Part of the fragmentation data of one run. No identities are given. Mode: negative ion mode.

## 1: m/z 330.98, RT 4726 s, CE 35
313.21 100
287.17 10
284.92 8
331.21 6
243.22 6
180.99 6
315.29 4
311.00 3
286.24 3

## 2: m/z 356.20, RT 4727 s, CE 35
338.24 100
214.14 71
328.30 44
341.12 32
188.02 21
220.34 19
205.12 19
213.34 14
312.12 14
165.01 13
202.11 12
219.21 12
271.23 11
293.43 11

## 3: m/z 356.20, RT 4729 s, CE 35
338.12 100
214.10 54
188.15 31
328.33 26
341.24 23
189.18 20
205.12 20
220.23 18
213.16 16
273.32 15
215.21 14
242.20 11
271.04 8
240.20 8

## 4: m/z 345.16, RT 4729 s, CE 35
183.16 100
327.27 62
301.23 40
161.00 28
300.35 14
271.21 10
326.27 7
143.06 7
113.07 6
239.28 6
299.23 6
269.35 6
261.13 6
285.28 6

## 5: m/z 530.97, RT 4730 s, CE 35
280.92 100
487.16 52
484.07 51
330.99 43
486.25 43
485.07 42
471.38 40
512.25 39
269.13 34
519.24 31
515.23 29
494.30 28
435.09 22
354.70 21

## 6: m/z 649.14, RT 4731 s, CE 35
605.22 100
630.91 8
602.85 4
607.22 4
452.94 3
575.71 3

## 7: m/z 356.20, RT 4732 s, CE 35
338.12 100
214.14 75
188.18 28
328.27 27
341.00 20
205.15 19
219.16 12
220.18 12
215.20 11
212.93 11
299.25 9
135.13 8
243.27 8
189.18 8

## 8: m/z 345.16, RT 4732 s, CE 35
183.10 100
327.26 81
161.06 72
283.33 16
301.43 13
317.31 12
300.72 12
280.95 12
159.18 10
100.97 8
240.89 8
143.04 8
245.90 7
177.84 6

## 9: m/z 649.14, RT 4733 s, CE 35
606.27 100
605.38 50
604.06 33
632.51 31
589.70 26
519.27 21
631.42 20
587.88 16
614.40 15
626.76 12
613.30 9
627.77 8
493.37 8
533.27 8

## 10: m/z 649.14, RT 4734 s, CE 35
605.21 100
603.08 10
612.78 5
587.38 4
630.33 3
631.43 3

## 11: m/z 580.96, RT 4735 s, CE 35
519.54 100
535.12 99
563.40 64
562.13 63
280.99 60
381.23 59
331.04 55
534.25 54
537.24 34
431.24 32
169.01 29
497.13 28
396.08 27
342.61 25

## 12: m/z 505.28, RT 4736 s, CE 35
431.29 100
413.36 45
459.14 9
461.20 8
487.40 6
469.14 5
277.37 4
417.32 4
403.31 3

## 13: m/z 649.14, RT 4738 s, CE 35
605.17 100
631.37 5
612.79 4

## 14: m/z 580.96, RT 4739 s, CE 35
281.05 100
380.95 71
496.92 68
522.16 55
331.11 54
535.22 41
541.35 33
534.29 31
562.60 24
537.31 23
492.24 22
545.63 20
571.44 20
501.24 19

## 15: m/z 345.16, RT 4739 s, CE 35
183.07 100
161.03 75
327.34 58
112.97 10
280.80 9
158.88 9
299.20 6
279.03 5
328.25 5
329.34 4
124.99 4
147.12 4
301.19 4
302.17 4

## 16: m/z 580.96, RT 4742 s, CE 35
381.07 100
563.52 71
331.09 55
280.98 51
536.33 49
545.38 48
562.28 46
519.65 31
521.72 31
509.37 31
523.43 30
544.09 26
382.39 25
434.69 24

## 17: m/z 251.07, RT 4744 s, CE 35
251.14 100
207.12 13
223.20 12
222.13 6
233.31 3
194.15 3
137.08 3
150.95 3
208.06 3
206.14 2
235.26 1
179.94 1
209.28 1
101.04 1

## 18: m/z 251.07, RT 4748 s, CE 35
251.16 100
223.10 10
233.18 9
207.12 8
165.04 6
194.24 5
222.17 4
153.10 4
137.11 4
208.15 2
206.27 2
151.13 2
165.77 2
209.03 1

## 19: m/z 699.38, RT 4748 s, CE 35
653.13 100
397.23 4
635.32 4
467.30 3

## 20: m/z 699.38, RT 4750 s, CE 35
653.29 100
652.65 12
397.24 8
681.69 3

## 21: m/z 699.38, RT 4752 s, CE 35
654.10 100
653.24 10
682.32 5
681.34 5
676.85 5
396.99 5
612.79 5
293.43 4
609.67 4
699.68 4
685.45 3
677.93 3
673.39 3

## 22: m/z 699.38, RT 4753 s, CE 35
653.21 100
397.24 7

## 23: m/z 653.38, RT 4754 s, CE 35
397.16 100
415.22 32
235.04 7
305.18 6
287.15 5

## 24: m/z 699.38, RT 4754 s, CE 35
654.26 100
653.38 29
681.48 5
609.76 4
398.19 3

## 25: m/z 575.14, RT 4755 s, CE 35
531.14 100
501.10 25
519.07 7
530.42 6
457.27 4

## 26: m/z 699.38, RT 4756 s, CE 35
654.23 100
653.08 36
681.45 18
467.30 8
397.32 7
682.17 6
544.43 3
628.15 3

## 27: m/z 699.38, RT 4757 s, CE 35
655.09 100
683.48 8
654.22 6
555.22 4
399.15 4
682.47 4
398.26 4
297.14 3

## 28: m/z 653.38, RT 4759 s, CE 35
397.16 100
398.13 68
415.23 30
416.18 23
235.17 7
305.30 7
306.23 4
287.15 4

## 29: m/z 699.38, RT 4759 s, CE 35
655.33 100
654.60 27
683.65 8
657.16 7
661.17 7
680.84 6
413.25 5
681.60 5
610.73 5
447.52 4
653.66 4
684.96 3
699.73 3
515.37 3

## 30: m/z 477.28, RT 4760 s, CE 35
279.23 100

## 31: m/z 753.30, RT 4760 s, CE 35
707.26 100
325.21 4
280.00 3

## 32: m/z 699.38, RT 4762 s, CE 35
655.52 100
654.88 93
685.84 43
683.45 32
399.21 23
634.05 18
658.02 18
557.46 16
534.91 13
523.06 13
650.86 12
611.50 11
553.66 11
657.40 11

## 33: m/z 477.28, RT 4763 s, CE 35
279.22 100

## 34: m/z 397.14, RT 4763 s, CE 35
235.02 100
379.18 53
361.20 45
323.05 25
253.04 22
287.07 19
305.17 19
143.08 17
161.00 16
276.99 14
179.01 13
221.21 11
352.74 9
353.42 9

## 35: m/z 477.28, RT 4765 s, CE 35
279.23 100

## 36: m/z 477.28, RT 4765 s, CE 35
280.28 100
279.33 66

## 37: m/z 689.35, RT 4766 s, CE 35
397.12 100
653.14 43
581.05 30
415.32 26
625.27 12
645.20 9
644.25 6
615.61 5
656.60 4
305.03 4
642.90 4
535.33 4
668.12 3
453.21 3

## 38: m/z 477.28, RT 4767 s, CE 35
280.30 100
279.34 48

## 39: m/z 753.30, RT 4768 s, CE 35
707.34 100
706.70 16
735.53 5
738.40 5
670.92 5
516.31 4
380.98 4
391.51 3

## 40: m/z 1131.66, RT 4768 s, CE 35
1071.72 100
724.95 96
1053.28 86
707.08 63
735.52 44
865.56 29

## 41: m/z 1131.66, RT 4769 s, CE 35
1055.71 100
1100.47 86
477.49 69
1044.19 41
1085.65 41
357.09 34
1114.97 34
1094.10 22
1074.22 22
478.51 20
1096.63 20

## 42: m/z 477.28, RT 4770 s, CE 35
280.28 100
279.29 43

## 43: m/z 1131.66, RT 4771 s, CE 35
800.65 100
1046.84 96
1075.78 68
477.21 34
963.76 33
1001.40 31
985.52 25
854.95 20
995.37 18

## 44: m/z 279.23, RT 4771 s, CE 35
261.29 100
259.22 12
279.35 11
235.19 7
243.25 3

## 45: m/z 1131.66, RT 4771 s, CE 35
731.04 100
963.12 74
925.76 49
917.66 37
477.30 36
779.79 32
689.13 25
893.48 20

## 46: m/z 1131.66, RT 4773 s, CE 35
1046.60 100
1059.98 44
715.00 39
856.05 36
477.38 28
987.52 27
993.66 27
751.10 15
1086.71 10

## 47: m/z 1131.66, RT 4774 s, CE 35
1012.21 100
863.76 64
655.31 59
1014.00 48
1085.64 28
1015.18 26
478.79 21

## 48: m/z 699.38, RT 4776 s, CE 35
653.13 100
397.22 8

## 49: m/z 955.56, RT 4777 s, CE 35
926.30 100
477.46 85
716.94 77
844.13 72
908.86 67
894.73 66
938.49 65
747.02 60
835.65 51
831.45 50
645.62 49
824.38 49
605.42 47
700.91 42

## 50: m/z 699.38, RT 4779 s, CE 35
653.14 100
397.21 9

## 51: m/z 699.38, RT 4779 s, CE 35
654.25 100
653.29 42
685.66 9
398.28 7
397.38 6
241.23 4
681.56 3

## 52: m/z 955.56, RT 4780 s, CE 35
700.39 100
938.75 99
909.16 46
893.57 35
763.07 33
825.02 27
624.75 26
887.51 25
864.92 21
837.32 19
758.45 19
927.34 18
770.73 15
819.52 13

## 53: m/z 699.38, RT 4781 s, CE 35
653.29 100
397.14 10
652.52 10

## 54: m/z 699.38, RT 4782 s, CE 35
654.42 100
653.69 66
397.09 9
609.71 6
681.10 4
398.24 4
610.68 3
279.37 3

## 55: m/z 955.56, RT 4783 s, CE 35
909.13 100
323.91 88
700.93 69
939.10 67
563.24 66
903.45 64
872.87 49
938.20 48
483.23 48
911.24 46
905.49 42
923.48 40
674.77 39
870.34 35

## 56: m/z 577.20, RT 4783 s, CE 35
533.13 100
531.27 34
269.03 14
530.35 4

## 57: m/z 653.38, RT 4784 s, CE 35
397.16 100
415.26 40
305.12 10
235.13 8
287.08 4

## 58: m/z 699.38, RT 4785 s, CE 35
654.12 100
681.35 4
610.61 3
683.60 3

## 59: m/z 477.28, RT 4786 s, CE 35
281.22 100
280.25 100
279.26 70
196.99 4

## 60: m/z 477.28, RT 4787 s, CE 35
279.30 100

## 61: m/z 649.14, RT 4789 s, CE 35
605.18 100
611.39 6
631.22 6
607.24 5
613.03 4
602.63 4
485.14 4
587.67 3

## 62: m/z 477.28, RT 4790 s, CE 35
279.23 100

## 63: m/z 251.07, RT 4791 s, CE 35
251.09 100
207.17 15
223.12 13
208.12 8
222.29 8
163.06 5
206.28 3
209.21 3
141.11 3
233.43 2
236.30 2
179.21 2
195.10 2
183.23 2

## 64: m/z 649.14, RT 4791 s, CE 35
605.27 100
589.47 6
606.27 6
602.59 5
633.63 4
519.55 4
630.81 3
607.60 3
484.84 3

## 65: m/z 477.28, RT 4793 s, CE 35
279.27 100

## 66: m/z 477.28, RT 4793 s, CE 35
280.22 100
279.25 46

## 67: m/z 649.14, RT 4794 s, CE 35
605.26 100
606.54 7
631.42 6
630.49 5
603.26 5
589.24 4

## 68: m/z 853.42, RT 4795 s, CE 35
808.33 100
836.33 57
794.10 33
776.50 23
680.19 21
748.46 16
831.80 16
792.70 15
700.61 15
750.69 14
747.39 14
524.05 14
746.63 14
810.22 13

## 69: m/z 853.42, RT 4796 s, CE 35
835.34 100
735.35 50
817.20 44
793.36 44
791.40 31
775.45 25
747.50 18
717.20 17
749.32 13
719.15 12
678.89 11
704.90 11
773.36 11
765.60 10

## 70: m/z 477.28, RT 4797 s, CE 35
280.28 100
279.36 55

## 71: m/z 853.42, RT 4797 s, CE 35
836.35 100
808.28 66
776.54 55
818.35 31
794.62 28
808.97 22
736.53 20
718.46 19
770.30 15
720.27 14
678.86 13
774.27 13
706.59 13
792.76 11

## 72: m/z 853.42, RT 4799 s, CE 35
835.34 100
735.39 75
775.34 74
773.34 41
679.22 39
817.24 36
793.60 33
809.26 30
791.37 26
717.52 24
749.42 19
792.95 17
605.32 15
575.45 14

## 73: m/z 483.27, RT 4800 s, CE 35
255.32 100
153.04 13
227.10 8
465.36 3

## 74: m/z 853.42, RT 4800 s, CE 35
836.34 100
808.42 89
776.43 72
736.40 55
774.39 42
792.20 35
766.39 22
818.51 21
720.44 18
732.37 17
751.75 14
718.45 14
449.47 14
824.45 14

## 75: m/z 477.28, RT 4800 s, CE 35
280.26 100
279.26 62
462.05 6
460.24 3
197.11 3

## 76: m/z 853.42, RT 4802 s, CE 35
835.41 100
735.31 35
793.16 30
775.49 24
791.43 17
809.63 16
773.51 15
679.11 13
817.41 10
717.70 10
731.38 8
749.18 8
747.34 7
745.45 6

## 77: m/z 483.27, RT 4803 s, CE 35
255.23 100
152.96 11
227.04 7

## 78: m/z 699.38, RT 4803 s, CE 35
653.37 100
659.09 40
444.18 19
539.47 14
663.36 14
387.28 13
437.00 13
396.98 12
483.23 12
392.39 12
279.24 11
641.40 11
531.79 11
563.12 10

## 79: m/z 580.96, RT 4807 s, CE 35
331.07 100
537.39 38
544.24 37
562.61 34
536.25 32
325.31 32
545.33 31
542.21 27
473.23 26
381.23 26
269.10 26
563.43 25
522.47 21
318.96 19

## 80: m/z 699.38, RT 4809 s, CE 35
653.19 100
699.51 20
273.31 14
553.48 13
485.15 12
279.50 12
499.38 10
397.21 9
593.72 9
541.42 8
683.29 8
655.50 8
281.34 7
411.12 7

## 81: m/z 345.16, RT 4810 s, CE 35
183.12 100
161.01 45
301.13 43
327.33 42
326.45 12
308.48 7
283.27 7
267.19 6
281.13 6
282.24 6
315.88 5
112.95 5
159.22 5
317.22 4

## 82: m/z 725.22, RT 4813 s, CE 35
531.25 100
517.19 7
549.19 7
681.19 6
707.34 3

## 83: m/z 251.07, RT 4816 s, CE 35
251.05 100
223.08 11
207.02 9
222.02 5
233.06 5
209.21 3
181.17 3
195.09 2
235.21 2
178.96 2
192.91 1
208.09 1
204.88 1
183.11 1

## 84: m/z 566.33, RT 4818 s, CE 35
505.32 100
506.28 33

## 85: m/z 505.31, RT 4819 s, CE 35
279.20 100

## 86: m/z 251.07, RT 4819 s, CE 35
251.10 100
223.17 10
207.07 9
208.16 7
233.17 4
234.87 3
188.77 2
161.13 2
209.03 2
190.65 2
232.14 2
182.92 1
195.35 1
151.13 1

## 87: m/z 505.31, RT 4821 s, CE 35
279.22 100

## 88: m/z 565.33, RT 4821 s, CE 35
507.28 100
506.24 34
505.32 10
280.82 4

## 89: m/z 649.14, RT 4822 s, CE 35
605.16 100
631.37 9
565.18 7
588.56 7
505.50 5
589.17 5
547.33 5
603.11 5
585.27 5
441.27 4
613.62 3

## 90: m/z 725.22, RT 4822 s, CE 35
531.27 100
517.13 9
447.38 7
548.97 5
519.16 4
705.01 4

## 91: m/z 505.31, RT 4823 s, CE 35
279.25 100

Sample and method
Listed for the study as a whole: Petroselinum crispum, blank sample
Instrument: LTQ-FT (Thermo Fisher Scientific)
Run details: tissue: shoot; cultivar: Paramount; organism: Petroselinum crispum
Data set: LC-MS analysis of parsley
Repository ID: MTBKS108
